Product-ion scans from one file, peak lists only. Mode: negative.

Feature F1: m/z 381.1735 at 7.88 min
m_z = [99.926,115.920,116.928,381.174]
I = [18.1,10.6,28.1,100.0]

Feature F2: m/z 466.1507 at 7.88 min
m_z = [99.926,115.921,116.929,381.174,466.151]
I = [19.8,12.6,29.5,100.0,39.6]

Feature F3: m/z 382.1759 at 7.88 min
m_z = [99.926,100.926,115.921,116.921,116.929,117.929,338.186,370.176,382.177]
I = [11.8,7.0,7.4,3.4,18.1,10.3,0.9,0.9,100.0]

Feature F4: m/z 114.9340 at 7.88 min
m_z = [113.926,114.934]
I = [79.4,100.0]

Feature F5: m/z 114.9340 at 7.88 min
m_z = [97.931,99.926,114.934]
I = [17.7,4.3,100.0]

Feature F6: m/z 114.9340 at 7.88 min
m_z = [97.931,99.926,114.934]
I = [17.4,4.5,100.0]

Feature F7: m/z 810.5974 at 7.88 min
m_z = [57.070,69.070,81.070,86.096,95.086,146.982,605.549,627.531,751.524,810.598]
I = [4.0,3.6,4.0,22.4,4.5,38.3,5.2,24.4,27.6,100.0]

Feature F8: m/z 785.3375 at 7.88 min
m_z = [99.926,115.921,116.929,381.174,785.338]
I = [18.6,12.3,28.7,100.0,32.6]

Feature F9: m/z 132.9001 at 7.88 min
m_z = [115.921,132.900]
I = [100.0,36.8]

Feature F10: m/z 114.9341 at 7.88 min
m_z = [97.931,99.926,114.934]
I = [17.5,3.5,100.0]

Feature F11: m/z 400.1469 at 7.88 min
m_z = [99.926,112.986,115.921,116.928,117.928,134.894,144.923,379.179,381.173,382.176]
I = [7.1,8.8,41.4,54.0,6.1,12.8,8.4,5.0,100.0,31.2]

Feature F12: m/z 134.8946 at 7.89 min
m_z = [99.926,134.895]
I = [1.8,100.0]

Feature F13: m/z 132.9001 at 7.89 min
m_z = [115.921,132.900]
I = [100.0,32.7]

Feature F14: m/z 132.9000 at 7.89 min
m_z = [115.921,132.900]
I = [100.0,36.4]

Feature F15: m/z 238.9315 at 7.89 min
m_z = [238.931]
I = [100.0]

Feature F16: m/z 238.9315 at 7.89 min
m_z = [102.957,171.103]
I = [100.0,28.4]

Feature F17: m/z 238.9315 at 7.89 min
m_z = [102.957]
I = [100.0]

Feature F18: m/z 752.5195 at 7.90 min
m_z = [67.054,69.070,81.070,86.096,95.085,146.982,547.472,569.454,693.446,752.520]
I = [3.4,4.4,4.3,18.8,3.7,33.8,4.6,24.9,26.4,100.0]

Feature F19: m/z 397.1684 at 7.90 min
m_z = [99.926,115.921,116.929,279.233,397.169]
I = [6.8,35.9,2.9,2.0,100.0]

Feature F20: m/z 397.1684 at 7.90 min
m_z = [99.926,115.921,397.169]
I = [5.2,30.4,100.0]

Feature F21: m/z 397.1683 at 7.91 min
m_z = [395.173,397.168]
I = [3.8,100.0]

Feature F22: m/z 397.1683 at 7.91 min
m_z = [99.926,115.921,116.929,279.233,380.166,397.169]
I = [6.8,36.2,3.2,1.7,1.5,100.0]

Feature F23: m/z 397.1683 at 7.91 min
m_z = [115.921,397.169]
I = [32.5,100.0]

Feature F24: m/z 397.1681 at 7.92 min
m_z = [99.926,115.921,116.928,279.233,380.166,397.169]
I = [6.1,34.0,2.9,1.7,1.4,100.0]

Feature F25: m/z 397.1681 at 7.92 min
m_z = [99.926,115.921,397.168]
I = [5.9,32.4,100.0]

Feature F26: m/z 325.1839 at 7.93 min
m_z = [304.983,325.184]
I = [6.6,100.0]

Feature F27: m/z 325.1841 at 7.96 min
m_z = [183.012,216.010,304.983,325.185]
I = [1.4,1.5,2.6,100.0]

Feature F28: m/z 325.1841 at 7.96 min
m_z = [304.983,325.185]
I = [5.6,100.0]

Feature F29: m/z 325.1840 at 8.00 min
m_z = [325.184]
I = [100.0]

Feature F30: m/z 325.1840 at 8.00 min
m_z = [183.012,216.010,304.983,325.184]
I = [1.3,1.4,2.0,100.0]

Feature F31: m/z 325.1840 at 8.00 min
m_z = [304.983,325.184]
I = [8.8,100.0]

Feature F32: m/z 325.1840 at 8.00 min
m_z = [304.983,325.184]
I = [9.4,100.0]

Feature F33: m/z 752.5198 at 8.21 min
m_z = [67.054,69.070,81.070,86.096,95.086,146.982,547.472,569.454,693.446,752.520]
I = [3.5,4.6,5.0,21.2,4.2,36.9,4.6,26.1,26.5,100.0]

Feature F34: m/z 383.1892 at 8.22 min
m_z = [99.926,115.921,116.929,383.190]
I = [18.5,12.1,29.7,100.0]

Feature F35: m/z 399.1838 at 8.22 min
m_z = [134.895,135.895,136.892,381.195,383.189,384.191,399.184]
I = [69.9,7.8,23.5,5.4,100.0,27.5,17.0]

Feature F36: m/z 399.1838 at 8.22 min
m_z = [99.926,115.921,116.929,399.185]
I = [5.3,31.6,2.1,100.0]

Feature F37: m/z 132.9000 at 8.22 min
m_z = [115.921,132.900]
I = [100.0,23.1]

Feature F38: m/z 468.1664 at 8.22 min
m_z = [99.926,115.921,116.929,383.190,468.167]
I = [16.7,11.7,28.2,100.0,48.1]

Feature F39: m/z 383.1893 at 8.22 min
m_z = [132.900,134.895,135.895,136.891,381.195,383.189]
I = [3.5,73.9,8.7,23.2,4.8,100.0]

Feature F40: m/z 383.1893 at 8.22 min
m_z = [99.926,115.921,116.929,383.190]
I = [19.0,12.5,32.0,100.0]

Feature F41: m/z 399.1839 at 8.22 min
m_z = [99.926,115.921,116.928,399.184]
I = [5.6,31.6,2.1,100.0]

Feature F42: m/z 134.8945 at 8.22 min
m_z = [99.926,117.918,134.895]
I = [1.7,0.7,100.0]

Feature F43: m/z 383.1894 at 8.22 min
m_z = [99.926,115.921,116.929,383.190]
I = [18.1,11.3,28.7,100.0]

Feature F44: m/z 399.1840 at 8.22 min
m_z = [99.926,115.921,116.929,399.185]
I = [5.2,30.3,1.9,100.0]

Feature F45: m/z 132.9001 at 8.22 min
m_z = [115.921,132.900]
I = [100.0,22.4]

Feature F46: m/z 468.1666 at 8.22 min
m_z = [99.926,115.921,116.929,383.190,468.167]
I = [18.3,12.9,30.2,100.0,45.1]

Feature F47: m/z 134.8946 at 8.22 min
m_z = [99.926,117.918,134.895]
I = [1.7,0.7,100.0]

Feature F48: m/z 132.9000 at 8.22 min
m_z = [115.921,132.900]
I = [100.0,44.8]

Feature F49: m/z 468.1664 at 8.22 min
m_z = [99.926,115.921,116.929,383.190,468.167]
I = [17.3,11.8,27.7,100.0,47.7]

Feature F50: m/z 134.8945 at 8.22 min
m_z = [99.926,117.919,134.895]
I = [1.8,0.6,100.0]

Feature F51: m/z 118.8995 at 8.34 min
m_z = [115.898,116.905,118.900]
I = [14.3,11.9,100.0]

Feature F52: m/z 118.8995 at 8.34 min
m_z = [101.924,118.900]
I = [69.1,100.0]

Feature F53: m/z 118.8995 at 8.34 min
m_z = [101.924,118.900]
I = [56.3,100.0]

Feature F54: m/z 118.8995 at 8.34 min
m_z = [101.924,118.900]
I = [41.1,100.0]

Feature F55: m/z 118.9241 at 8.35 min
m_z = [101.924,118.925]
I = [9.9,100.0]

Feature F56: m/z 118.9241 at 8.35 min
m_z = [101.924,118.926]
I = [13.7,100.0]

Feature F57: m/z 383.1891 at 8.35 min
m_z = [383.189]
I = [100.0]

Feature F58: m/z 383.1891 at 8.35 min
m_z = [99.926,115.921,116.929,383.190]
I = [13.8,9.2,23.4,100.0]

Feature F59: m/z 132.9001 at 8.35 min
m_z = [132.900]
I = [100.0]

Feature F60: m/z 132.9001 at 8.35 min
m_z = [115.921,132.900]
I = [100.0,69.9]
